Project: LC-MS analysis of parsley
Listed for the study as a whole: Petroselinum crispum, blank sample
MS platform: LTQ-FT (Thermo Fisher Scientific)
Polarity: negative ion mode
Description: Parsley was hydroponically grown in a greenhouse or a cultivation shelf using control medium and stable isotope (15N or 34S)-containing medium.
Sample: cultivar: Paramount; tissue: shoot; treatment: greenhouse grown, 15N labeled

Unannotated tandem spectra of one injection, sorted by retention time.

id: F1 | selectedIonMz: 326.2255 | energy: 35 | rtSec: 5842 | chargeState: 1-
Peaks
135.0365, 75
174.0419, 27
175.1595, 11
183.0786, 100
184.0654, 30
184.9726, 12
189.1171, 14
197.1403, 13
198.1190, 8
239.2592, 8
242.2592, 31
257.0768, 29
258.3029, 8
307.2570, 12
END

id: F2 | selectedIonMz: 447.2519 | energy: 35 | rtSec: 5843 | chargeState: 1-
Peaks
185.1221, 1
279.2385, 100
END

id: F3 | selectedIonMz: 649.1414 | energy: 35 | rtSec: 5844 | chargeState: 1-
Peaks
377.0471, 3
377.6880, 4
386.2775, 3
403.3563, 4
531.4432, 4
560.6280, 4
587.6391, 6
602.6913, 13
603.9074, 11
605.3129, 100
607.3287, 3
613.4919, 12
631.0767, 18
631.7061, 15
END

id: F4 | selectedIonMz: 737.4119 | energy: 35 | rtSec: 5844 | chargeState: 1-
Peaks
221.1194, 2
277.2744, 5
279.2379, 2
513.0266, 4
649.2344, 2
650.8142, 2
662.4333, 2
675.5848, 2
691.2842, 100
693.1935, 3
695.4641, 2
717.1500, 2
718.8862, 5
719.6995, 5
END

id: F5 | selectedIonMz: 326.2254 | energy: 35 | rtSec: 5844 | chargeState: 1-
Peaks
135.0410, 71
174.1116, 20
175.1589, 15
182.9669, 100
184.0178, 33
185.0652, 20
188.9969, 8
197.0786, 9
198.0892, 7
242.2458, 23
257.1415, 19
258.1627, 6
307.3349, 6
308.2968, 8
END

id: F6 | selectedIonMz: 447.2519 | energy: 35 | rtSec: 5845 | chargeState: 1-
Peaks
185.0881, 4
241.2018, 1
254.2307, 1
279.2773, 100
401.3531, 1
401.9997, 1
406.4663, 2
412.2367, 3
420.9374, 2
429.2072, 2
430.3694, 4
431.3565, 27
432.4084, 1
433.2804, 3
END

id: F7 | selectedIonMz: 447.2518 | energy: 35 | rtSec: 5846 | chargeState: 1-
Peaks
279.2655, 100
END

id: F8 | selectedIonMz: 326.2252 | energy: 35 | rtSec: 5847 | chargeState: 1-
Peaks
135.0943, 100
173.9790, 29
175.1407, 13
182.9554, 87
183.9756, 35
185.0444, 17
189.1163, 20
197.0565, 8
198.9813, 6
242.1687, 16
257.2006, 23
258.1143, 5
307.2859, 7
311.3446, 6
END

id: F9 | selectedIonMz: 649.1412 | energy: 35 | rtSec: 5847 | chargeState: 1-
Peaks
373.4110, 3
396.3617, 4
504.1957, 4
543.4116, 2
562.8200, 4
571.4405, 2
586.2679, 3
587.4337, 4
594.4984, 5
603.6387, 2
605.1940, 100
630.2733, 6
630.9286, 9
631.8258, 4
END

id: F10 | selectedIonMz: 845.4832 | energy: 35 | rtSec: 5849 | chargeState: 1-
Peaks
535.5358, 4
553.5128, 19
589.2969, 1
681.5458, 6
699.4152, 100
781.0493, 17
800.9166, 1
827.6277, 2
END

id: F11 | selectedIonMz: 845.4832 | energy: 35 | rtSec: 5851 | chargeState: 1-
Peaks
518.5297, 1
535.4182, 2
536.4726, 4
538.4641, 1
553.5971, 10
554.5100, 11
681.5790, 2
682.4995, 4
699.6182, 36
700.4407, 100
781.4984, 1
782.1044, 6
825.8207, 1
828.4918, 2
END

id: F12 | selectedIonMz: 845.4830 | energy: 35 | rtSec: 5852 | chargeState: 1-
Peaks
535.5096, 5
553.5363, 17
681.4436, 7
699.4015, 100
781.0521, 8
END

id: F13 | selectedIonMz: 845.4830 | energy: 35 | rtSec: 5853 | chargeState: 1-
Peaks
536.5241, 3
553.5420, 10
554.5624, 16
590.1900, 2
681.4638, 2
682.4611, 7
699.5665, 39
700.5582, 100
781.9688, 3
END

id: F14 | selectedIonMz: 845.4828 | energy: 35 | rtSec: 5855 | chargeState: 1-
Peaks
535.5388, 4
553.5593, 18
681.4264, 6
699.5043, 100
780.9697, 5
END

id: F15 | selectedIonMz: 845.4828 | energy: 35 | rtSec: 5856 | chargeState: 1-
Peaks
535.5413, 3
536.4465, 3
553.6045, 11
554.6219, 13
681.7858, 3
682.6579, 4
699.5585, 50
700.4548, 100
782.0154, 2
828.4942, 1
END

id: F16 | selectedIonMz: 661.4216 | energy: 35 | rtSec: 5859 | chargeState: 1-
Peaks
201.1629, 85
279.3131, 100
399.2112, 6
474.9916, 6
477.2703, 42
554.8745, 4
563.0899, 5
575.7229, 4
599.5601, 17
615.2610, 16
616.6227, 5
642.3344, 6
643.3613, 17
644.1763, 4
END

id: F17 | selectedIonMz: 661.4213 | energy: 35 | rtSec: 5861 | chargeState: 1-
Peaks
201.0949, 59
255.1532, 5
279.3315, 100
381.2857, 3
459.3008, 4
477.4323, 34
533.5332, 4
573.5682, 5
591.8875, 3
593.4177, 6
599.5572, 5
617.2929, 10
642.5667, 3
643.4726, 5
END

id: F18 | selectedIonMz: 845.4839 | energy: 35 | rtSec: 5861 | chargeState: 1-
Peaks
535.6196, 2
536.6146, 2
537.5103, 5
553.4716, 6
554.4268, 10
555.4951, 11
683.4768, 5
699.5247, 10
700.4766, 42
701.5126, 100
783.2469, 1
802.5189, 1
803.2982, 2
829.5558, 2
END

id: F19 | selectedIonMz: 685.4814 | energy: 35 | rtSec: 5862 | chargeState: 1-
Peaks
256.1940, 10
261.1863, 2
279.2259, 100
280.2789, 41
414.9301, 2
423.3198, 12
424.2854, 8
441.1896, 2
447.2993, 2
513.2964, 3
575.4898, 2
625.3792, 2
642.0461, 3
669.0630, 5
END

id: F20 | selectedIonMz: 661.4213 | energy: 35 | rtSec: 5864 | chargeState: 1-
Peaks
201.1832, 87
279.2917, 100
399.2099, 5
477.3508, 45
559.6608, 6
577.4982, 4
596.8599, 5
599.5388, 5
603.7000, 6
614.9347, 12
617.5025, 17
642.9645, 9
643.8371, 5
645.2894, 10
END

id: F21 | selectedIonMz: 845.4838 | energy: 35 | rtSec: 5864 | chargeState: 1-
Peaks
536.2188, 3
537.4604, 4
553.7044, 5
554.4732, 8
555.4981, 11
682.5480, 2
683.5455, 8
699.1202, 3
700.3986, 49
701.5384, 100
801.3056, 1
803.1063, 2
803.7923, 1
829.6158, 3
END

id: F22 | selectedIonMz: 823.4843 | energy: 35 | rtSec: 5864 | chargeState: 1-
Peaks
309.2169, 73
339.1742, 18
479.4550, 20
570.0062, 18
731.0222, 43
734.6821, 22
739.9736, 19
762.9025, 40
776.8864, 100
779.3414, 21
786.3325, 44
787.7593, 54
805.1096, 81
805.9589, 42
END

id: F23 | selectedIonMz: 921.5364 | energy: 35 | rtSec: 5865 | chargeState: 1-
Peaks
287.2363, 1
415.4706, 2
431.4903, 2
433.1495, 4
487.3898, 7
489.3837, 4
505.4562, 13
507.3181, 16
645.7613, 3
719.1513, 3
757.3098, 7
775.4512, 100
789.8144, 2
876.3842, 1
END

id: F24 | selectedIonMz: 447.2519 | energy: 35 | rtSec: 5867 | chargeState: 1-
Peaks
279.2201, 100
END

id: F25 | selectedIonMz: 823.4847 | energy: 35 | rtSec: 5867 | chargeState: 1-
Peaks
563.3386, 26
575.5528, 24
649.4809, 25
656.3896, 27
681.1332, 28
689.8245, 27
719.6674, 42
754.1614, 32
763.4416, 34
764.9417, 26
779.0330, 100
779.8317, 25
787.3994, 85
804.2961, 23
END

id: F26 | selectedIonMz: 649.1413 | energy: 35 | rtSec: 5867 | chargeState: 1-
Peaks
393.2523, 4
484.9848, 4
571.8757, 3
587.5971, 3
589.5405, 4
591.4847, 4
595.4454, 2
602.2039, 2
603.5630, 5
605.1741, 100
605.8307, 4
628.7950, 2
630.2773, 6
631.5249, 10
END

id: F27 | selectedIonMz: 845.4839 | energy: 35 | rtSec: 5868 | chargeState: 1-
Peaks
535.5419, 2
536.4902, 1
537.4787, 4
553.4410, 7
554.5369, 7
555.5979, 11
682.6651, 4
683.5961, 5
699.6670, 13
700.7634, 64
701.5479, 100
802.9365, 2
811.7358, 2
829.1362, 4
END

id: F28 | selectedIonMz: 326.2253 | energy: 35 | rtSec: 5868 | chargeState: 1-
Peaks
135.0639, 98
173.9725, 23
175.0847, 15
183.0249, 100
184.0147, 51
185.0132, 23
189.0862, 15
197.0036, 8
197.9594, 9
242.1906, 32
257.1890, 23
258.2530, 7
261.2904, 10
307.1194, 8
END

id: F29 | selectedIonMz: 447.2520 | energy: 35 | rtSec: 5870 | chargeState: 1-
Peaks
185.0682, 1
279.2413, 100
END

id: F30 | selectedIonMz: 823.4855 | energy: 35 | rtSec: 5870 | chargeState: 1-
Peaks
534.2509, 47
563.5190, 24
617.5934, 17
739.4257, 25
761.4636, 31
762.6918, 16
763.9213, 17
765.2027, 43
777.1694, 53
778.4450, 100
786.9446, 24
796.0392, 42
804.8076, 21
805.5930, 33
END

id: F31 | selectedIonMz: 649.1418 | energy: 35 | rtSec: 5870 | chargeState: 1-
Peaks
360.2268, 3
395.3863, 5
459.4069, 2
586.9543, 3
587.6818, 4
594.3325, 5
595.5579, 3
602.5890, 3
603.5875, 7
605.2146, 100
612.9796, 4
630.0400, 4
630.6950, 5
631.6119, 11
END

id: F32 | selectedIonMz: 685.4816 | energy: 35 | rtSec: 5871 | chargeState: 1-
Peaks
279.3183, 100
405.2402, 1
423.2994, 14
424.1216, 5
581.3384, 1
602.2117, 2
614.4811, 1
627.4938, 2
628.9135, 1
656.8203, 2
667.3950, 4
668.3813, 3
669.3060, 4
671.0920, 2
END

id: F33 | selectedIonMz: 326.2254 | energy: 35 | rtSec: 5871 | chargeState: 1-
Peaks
135.0875, 62
174.1419, 21
175.1976, 10
182.9410, 100
184.0885, 48
185.0908, 13
189.1979, 12
198.0869, 7
242.0972, 17
257.1293, 23
262.3173, 6
282.2287, 6
307.3157, 13
308.3150, 7
END

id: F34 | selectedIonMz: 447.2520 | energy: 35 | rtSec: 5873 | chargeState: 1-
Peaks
185.0187, 1
279.2130, 100
429.1922, 1
END

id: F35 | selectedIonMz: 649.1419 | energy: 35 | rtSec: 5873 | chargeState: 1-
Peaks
188.1185, 2
331.2701, 2
428.4064, 2
522.4331, 4
547.3177, 4
561.5477, 3
573.5007, 6
594.2484, 7
603.6918, 5
605.2775, 100
617.2508, 3
628.8209, 2
630.5862, 7
631.5794, 24
END

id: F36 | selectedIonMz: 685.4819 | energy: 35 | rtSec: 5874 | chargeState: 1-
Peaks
255.2622, 32
279.1819, 100
280.2946, 50
324.2161, 2
405.3311, 2
423.2769, 22
424.4228, 5
447.2365, 6
601.4758, 3
642.3746, 1
644.2319, 1
649.7604, 2
654.4148, 1
668.2573, 8
END

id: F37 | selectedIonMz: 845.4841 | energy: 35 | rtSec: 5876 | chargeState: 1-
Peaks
535.3951, 6
537.3165, 1
553.4592, 16
681.5789, 7
699.4388, 100
780.9449, 11
801.0681, 1
827.5255, 2
END

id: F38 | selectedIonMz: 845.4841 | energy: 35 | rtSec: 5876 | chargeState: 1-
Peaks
535.4634, 2
536.5101, 4
553.5152, 9
554.4573, 11
682.0615, 3
682.7181, 3
699.6740, 39
700.4250, 100
781.8651, 7
828.5349, 2
END

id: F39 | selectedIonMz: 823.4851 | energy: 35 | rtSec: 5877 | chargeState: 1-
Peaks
298.3171, 18
494.2836, 52
523.5950, 24
556.5337, 18
570.5556, 20
577.9949, 28
741.3964, 17
766.8328, 15
778.0513, 16
780.1437, 16
786.6385, 54
788.4632, 100
805.0928, 74
807.1786, 19
END

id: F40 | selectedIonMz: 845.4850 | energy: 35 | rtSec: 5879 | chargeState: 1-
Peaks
535.5187, 6
537.3309, 2
553.4280, 19
589.4462, 2
681.5063, 5
699.5361, 100
780.9730, 18
827.3185, 1
END

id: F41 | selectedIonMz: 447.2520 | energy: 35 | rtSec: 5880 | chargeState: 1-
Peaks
279.2112, 32
280.2302, 100
403.7469, 1
429.4175, 1
430.3873, 2
431.2352, 3
433.3538, 1
END

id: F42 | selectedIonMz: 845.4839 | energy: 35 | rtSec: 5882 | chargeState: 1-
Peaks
535.3690, 3
537.2305, 1
553.5029, 20
681.5818, 7
699.5474, 100
781.0298, 17
825.0311, 1
827.4141, 2
END

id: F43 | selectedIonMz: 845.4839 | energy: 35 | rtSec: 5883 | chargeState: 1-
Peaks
535.4215, 3
536.6263, 5
537.5017, 1
553.5716, 10
554.5383, 10
681.7598, 3
682.5134, 6
699.3484, 22
700.5146, 100
781.7880, 5
801.8470, 3
828.1246, 5
END

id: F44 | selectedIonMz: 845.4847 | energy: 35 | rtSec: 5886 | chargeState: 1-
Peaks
535.4846, 2
536.5434, 5
538.3531, 2
553.4276, 12
554.4063, 17
681.4034, 2
682.4814, 7
699.5812, 38
700.4700, 100
781.0831, 2
782.0622, 7
800.4130, 2
827.9195, 3
828.6298, 2
END

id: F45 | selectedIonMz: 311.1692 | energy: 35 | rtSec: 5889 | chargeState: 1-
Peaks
169.9518, 5
183.0177, 100
184.0447, 20
196.9872, 7
198.0985, 6
212.1706, 1
225.0204, 3
225.8387, 2
247.1705, 9
248.2699, 1
251.0674, 3
267.2206, 8
269.2058, 1
293.1708, 17
END

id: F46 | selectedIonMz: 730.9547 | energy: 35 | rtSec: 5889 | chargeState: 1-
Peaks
269.0054, 23
296.7421, 19
331.1129, 20
355.4048, 25
381.1461, 49
481.0760, 43
531.0474, 32
671.8588, 18
687.2346, 17
700.6234, 20
712.7053, 100
713.5722, 36
715.0854, 17
715.7356, 16
END

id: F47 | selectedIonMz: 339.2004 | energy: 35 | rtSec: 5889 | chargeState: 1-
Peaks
170.0372, 2
182.9514, 100
184.0889, 15
197.0190, 5
198.0315, 2
216.9515, 2
225.2433, 7
227.1184, 2
239.1839, 5
267.2544, 4
279.1711, 4
295.3461, 18
321.3230, 28
323.2966, 4
END

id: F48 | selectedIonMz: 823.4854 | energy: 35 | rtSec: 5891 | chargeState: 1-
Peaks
365.2806, 21
507.0024, 18
633.8316, 20
637.7227, 19
640.3355, 15
730.9367, 15
738.9057, 22
759.1953, 22
777.3105, 49
779.2021, 77
787.3882, 100
789.5436, 31
804.6520, 22
805.6175, 36
END

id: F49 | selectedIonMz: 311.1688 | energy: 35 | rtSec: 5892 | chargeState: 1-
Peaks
169.8966, 2
182.9402, 100
184.0170, 12
197.0125, 7
198.0344, 4
225.0938, 2
239.2245, 2
247.2115, 7
249.1250, 4
265.1779, 3
267.2390, 9
269.1043, 2
283.2967, 2
293.1429, 19
END

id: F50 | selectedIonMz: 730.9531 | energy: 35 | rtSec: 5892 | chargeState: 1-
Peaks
219.0009, 23
268.9689, 22
279.1419, 25
280.9964, 97
380.9447, 71
464.2266, 23
531.0781, 25
606.5335, 23
643.0319, 26
657.2264, 27
687.5257, 37
711.9785, 48
713.7047, 100
715.2042, 36
END

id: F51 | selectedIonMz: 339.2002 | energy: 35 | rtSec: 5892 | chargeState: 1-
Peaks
170.0705, 5
183.0120, 100
184.0739, 18
197.0150, 8
225.1377, 5
239.1172, 6
267.1029, 4
271.1238, 4
275.1978, 8
277.3306, 4
279.2830, 5
295.1468, 19
311.3713, 3
321.2924, 27
END

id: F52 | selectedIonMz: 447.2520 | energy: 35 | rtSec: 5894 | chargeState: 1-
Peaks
185.1502, 1
279.2511, 100
END

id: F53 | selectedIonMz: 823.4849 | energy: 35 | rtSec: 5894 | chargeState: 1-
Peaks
512.5055, 27
637.7209, 38
651.2283, 27
691.2844, 43
707.1252, 46
763.7372, 50
777.0714, 45
777.7993, 37
778.9161, 33
786.3851, 36
787.5175, 69
795.4835, 38
804.9290, 79
805.5670, 100
END

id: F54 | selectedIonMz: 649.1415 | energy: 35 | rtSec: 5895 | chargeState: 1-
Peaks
362.2485, 3
542.6141, 3
576.8348, 3
587.7074, 5
588.5298, 8
589.5283, 3
591.7281, 4
603.5032, 10
605.1342, 100
605.7991, 5
613.3474, 4
629.0521, 5
630.3174, 10
631.5451, 30
END

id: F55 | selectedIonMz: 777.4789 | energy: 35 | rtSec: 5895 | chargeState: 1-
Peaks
249.0670, 27
291.2151, 100
527.0853, 28
685.5189, 24
703.6733, 28
708.9054, 62
709.5377, 78
713.1027, 77
717.5753, 74
719.1977, 35
733.1751, 22
757.8989, 21
758.8604, 24
759.5341, 49
END

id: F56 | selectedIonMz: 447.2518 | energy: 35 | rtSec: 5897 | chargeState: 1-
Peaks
185.1149, 1
279.2831, 100
END

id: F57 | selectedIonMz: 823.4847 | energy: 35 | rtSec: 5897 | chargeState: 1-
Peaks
485.2003, 20
527.3114, 21
593.1693, 20
719.0435, 16
748.4755, 42
761.5319, 19
776.8613, 40
779.4609, 25
786.2623, 59
787.6792, 83
788.9440, 31
800.9061, 20
805.1817, 24
805.8322, 100
END

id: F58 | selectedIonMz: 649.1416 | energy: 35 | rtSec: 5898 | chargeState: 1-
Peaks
563.4348, 3
575.8690, 3
586.5391, 4
587.3642, 3
589.3065, 5
594.8903, 3
602.7151, 5
603.4824, 4
604.6722, 18
605.2728, 100
605.9639, 3
621.9086, 3
630.8233, 13
631.5399, 9
END

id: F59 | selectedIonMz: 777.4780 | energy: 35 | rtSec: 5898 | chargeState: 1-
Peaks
249.2715, 17
253.0679, 30
291.3179, 100
527.2932, 31
545.1581, 27
647.8699, 15
703.5422, 18
709.2872, 78
712.8835, 38
717.5106, 22
731.6788, 14
732.4434, 23
759.1650, 53
759.8489, 14
END

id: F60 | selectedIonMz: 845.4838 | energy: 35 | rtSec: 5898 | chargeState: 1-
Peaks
535.4047, 3
536.6574, 3
537.4627, 2
553.3026, 4
554.3585, 7
555.4536, 9
625.5895, 1
681.5228, 2
682.3359, 2
683.4479, 6
699.5829, 10
700.6454, 53
701.5786, 100
829.8259, 1
END

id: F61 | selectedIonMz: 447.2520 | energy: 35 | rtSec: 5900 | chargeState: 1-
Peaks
279.2738, 100
END

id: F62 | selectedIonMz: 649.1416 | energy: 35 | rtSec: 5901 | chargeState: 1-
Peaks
299.3632, 3
388.3994, 3
408.3597, 3
551.3459, 6
587.8422, 4
591.5889, 6
594.3605, 4
602.9160, 6
603.7314, 7
605.1869, 100
605.9526, 5
630.4977, 15
631.5611, 23
632.4764, 4
END

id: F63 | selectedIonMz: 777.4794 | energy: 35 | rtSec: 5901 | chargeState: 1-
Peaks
249.1613, 53
253.2108, 19
273.0804, 18
485.0234, 26
527.1931, 42
692.9902, 16
709.5034, 100
713.2263, 41
717.5944, 38
719.5764, 22
733.6811, 23
758.8810, 29
759.6454, 60
761.4011, 17
END

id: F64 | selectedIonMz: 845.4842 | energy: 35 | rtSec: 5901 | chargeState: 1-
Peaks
536.5957, 3
537.5085, 2
553.6768, 4
554.5328, 9
555.5765, 9
682.6411, 3
683.5007, 4
699.4778, 10
700.4905, 33
701.5453, 100
743.7849, 1
828.7527, 1
829.7632, 3
END

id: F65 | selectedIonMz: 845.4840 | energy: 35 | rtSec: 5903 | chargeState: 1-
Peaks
535.5273, 4
553.4849, 16
681.4641, 6
699.4481, 100
780.9628, 3
END

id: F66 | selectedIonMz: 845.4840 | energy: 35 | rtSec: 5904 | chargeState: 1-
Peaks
519.6179, 3
535.4525, 2
536.6676, 2
537.6239, 3
553.3458, 4
554.5034, 8
555.4354, 13
683.6671, 6
699.5251, 8
700.3666, 36
701.4474, 100
779.1328, 2
801.1703, 2
829.7945, 2
END

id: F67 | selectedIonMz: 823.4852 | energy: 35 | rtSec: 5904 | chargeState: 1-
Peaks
343.2289, 33
381.7231, 35
429.3060, 77
537.3898, 36
545.2612, 33
585.3229, 40
728.4625, 33
732.0909, 43
772.6182, 72
789.4479, 33
790.9665, 100
804.8264, 86
805.7125, 35
806.3499, 34
END

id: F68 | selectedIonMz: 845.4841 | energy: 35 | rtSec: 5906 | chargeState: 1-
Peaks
535.5164, 5
553.5490, 15
681.5071, 8
699.4468, 100
780.9951, 3
END

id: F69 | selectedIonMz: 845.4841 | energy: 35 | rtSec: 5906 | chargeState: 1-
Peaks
535.4061, 2
536.5057, 3
553.5764, 10
554.4772, 14
681.6447, 3
682.4598, 7
699.5879, 41
700.4656, 100
781.7956, 2
END

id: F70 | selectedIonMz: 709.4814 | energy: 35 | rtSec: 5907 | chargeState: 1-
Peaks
279.2473, 100
280.2355, 28
428.8210, 2
446.7879, 1
447.4131, 13
448.3629, 6
673.3144, 1
691.1103, 3
END

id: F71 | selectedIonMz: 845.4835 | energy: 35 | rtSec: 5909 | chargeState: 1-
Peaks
535.4944, 4
553.4707, 15
681.4437, 7
699.4551, 100
780.9446, 6
800.8048, 1
END

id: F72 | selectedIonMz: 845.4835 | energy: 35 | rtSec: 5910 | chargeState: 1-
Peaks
535.7036, 3
553.3204, 11
554.4543, 12
681.7580, 1
682.5235, 6
699.4962, 31
700.4746, 100
782.1246, 3
828.1489, 1
END

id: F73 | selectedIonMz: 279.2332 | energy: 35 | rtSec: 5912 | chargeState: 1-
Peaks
107.1092, 2
115.1525, 1
135.0681, 2
153.0415, 2
177.2238, 2
206.7809, 2
223.0829, 3
233.0682, 4
237.0825, 4
243.2827, 4
251.2332, 4
258.8581, 5
261.3121, 100
265.1648, 3
END

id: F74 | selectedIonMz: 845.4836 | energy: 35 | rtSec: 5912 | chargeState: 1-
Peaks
518.1752, 1
535.5034, 1
536.3885, 3
553.3903, 13
554.5013, 15
681.5329, 2
682.6559, 7
699.6133, 30
700.4315, 100
701.1100, 1
781.8688, 2
801.4371, 1
828.5634, 3
END

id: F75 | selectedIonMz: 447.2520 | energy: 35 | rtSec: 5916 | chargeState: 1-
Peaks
279.2257, 31
280.2816, 100
429.2494, 2
430.1254, 3
431.3868, 6
END

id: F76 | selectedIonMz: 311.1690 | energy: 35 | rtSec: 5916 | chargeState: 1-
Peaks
170.0707, 5
177.1194, 1
183.0187, 100
184.0047, 18
197.0773, 5
198.0258, 2
211.2094, 5
212.2506, 3
225.2139, 2
226.1533, 1
239.1637, 3
253.0249, 3
267.1904, 14
293.1487, 27
END

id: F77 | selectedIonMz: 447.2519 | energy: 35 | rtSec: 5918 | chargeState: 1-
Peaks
185.0888, 1
279.2565, 36
280.2036, 100
429.2636, 2
430.5014, 3
431.2981, 8
END

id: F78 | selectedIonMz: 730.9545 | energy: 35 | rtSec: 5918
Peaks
269.0928, 46
281.1827, 58
330.9997, 88
381.1119, 56
477.4570, 34
481.0398, 69
531.2062, 100
532.3746, 30
644.4547, 40
687.3586, 97
711.2496, 30
712.6484, 62
713.5539, 85
715.3975, 34
END

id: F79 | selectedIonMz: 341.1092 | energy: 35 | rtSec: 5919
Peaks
100.9275, 13
112.9815, 22
143.1382, 11
160.8684, 33
178.9685, 62
183.0697, 47
184.0010, 25
184.9093, 16
199.0278, 18
267.2368, 11
279.2549, 58
297.2385, 63
323.2915, 100
325.2459, 13
END

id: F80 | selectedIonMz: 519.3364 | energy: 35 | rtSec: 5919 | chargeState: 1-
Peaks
265.1205, 10
281.2324, 1
309.2844, 2
457.5132, 1
463.4207, 2
473.2126, 1
475.3535, 27
476.4396, 8
477.3171, 2
483.4143, 2
501.4375, 100
502.5093, 37
503.4970, 38
504.5048, 10
END

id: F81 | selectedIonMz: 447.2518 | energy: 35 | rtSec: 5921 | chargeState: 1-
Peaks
184.9984, 1
279.2701, 100
END

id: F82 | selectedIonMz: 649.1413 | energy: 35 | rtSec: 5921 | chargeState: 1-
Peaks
422.8765, 3
451.3066, 3
517.1651, 3
557.5420, 3
563.1550, 3
565.5005, 4
575.6982, 4
589.3263, 3
593.6579, 3
594.3930, 5
605.2130, 100
605.8741, 5
630.6313, 8
631.4875, 8
END

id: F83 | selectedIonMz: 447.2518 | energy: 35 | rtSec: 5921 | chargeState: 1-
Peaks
185.0232, 1
279.2351, 21
280.3169, 100
430.4984, 1
431.3720, 4
END

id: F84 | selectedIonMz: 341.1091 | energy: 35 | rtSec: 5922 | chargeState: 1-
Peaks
112.9823, 12
143.0182, 10
160.9923, 11
178.9797, 66
182.9689, 39
183.9999, 41
185.1556, 21
255.1516, 9
267.2653, 17
279.3339, 32
297.2094, 44
322.7454, 16
323.3471, 100
325.1020, 29
END

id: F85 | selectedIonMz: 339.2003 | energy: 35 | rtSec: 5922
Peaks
170.0583, 4
182.9817, 100
183.9641, 20
197.0203, 7
198.1139, 3
211.0612, 3
225.1156, 4
239.1792, 3
275.3439, 8
279.2095, 3
293.0995, 3
295.2724, 18
321.2711, 31
324.1318, 3
END

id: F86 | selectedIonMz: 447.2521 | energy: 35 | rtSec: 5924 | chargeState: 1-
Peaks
279.2355, 100
END

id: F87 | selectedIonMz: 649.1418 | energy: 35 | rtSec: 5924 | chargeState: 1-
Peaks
491.2955, 4
550.1652, 4
551.5717, 3
587.5948, 3
589.5266, 4
594.1048, 4
595.3203, 4
603.7700, 9
605.1921, 100
605.8871, 7
613.2752, 4
621.0409, 4
630.8276, 8
631.6776, 16
END

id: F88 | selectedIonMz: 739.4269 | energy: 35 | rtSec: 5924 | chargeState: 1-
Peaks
270.2527, 6
277.0092, 13
278.0463, 6
279.2720, 6
433.1754, 7
631.0140, 6
661.7834, 5
666.8239, 5
678.6141, 5
679.3864, 16
693.1502, 100
695.0361, 16
720.9464, 36
721.6219, 11
END

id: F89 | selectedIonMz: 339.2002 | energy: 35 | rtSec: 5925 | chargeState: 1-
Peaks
169.9600, 4
182.9626, 100
184.0431, 20
197.0978, 6
198.0472, 3
239.1377, 7
267.2940, 3
271.2157, 4
275.2899, 8
277.3276, 4
293.0762, 4
295.3512, 10
296.9514, 4
321.2962, 28
END

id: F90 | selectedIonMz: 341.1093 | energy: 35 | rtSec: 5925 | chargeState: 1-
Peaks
142.9949, 30
160.8011, 28
178.9866, 99
183.0791, 36
184.0771, 40
184.9994, 9
279.2473, 25
295.2416, 13
297.3071, 66
305.2330, 10
322.2073, 18
323.2844, 100
325.0934, 43
326.0417, 9
END

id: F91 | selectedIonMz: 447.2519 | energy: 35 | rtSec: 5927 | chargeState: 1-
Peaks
185.1394, 1
279.2360, 100
END
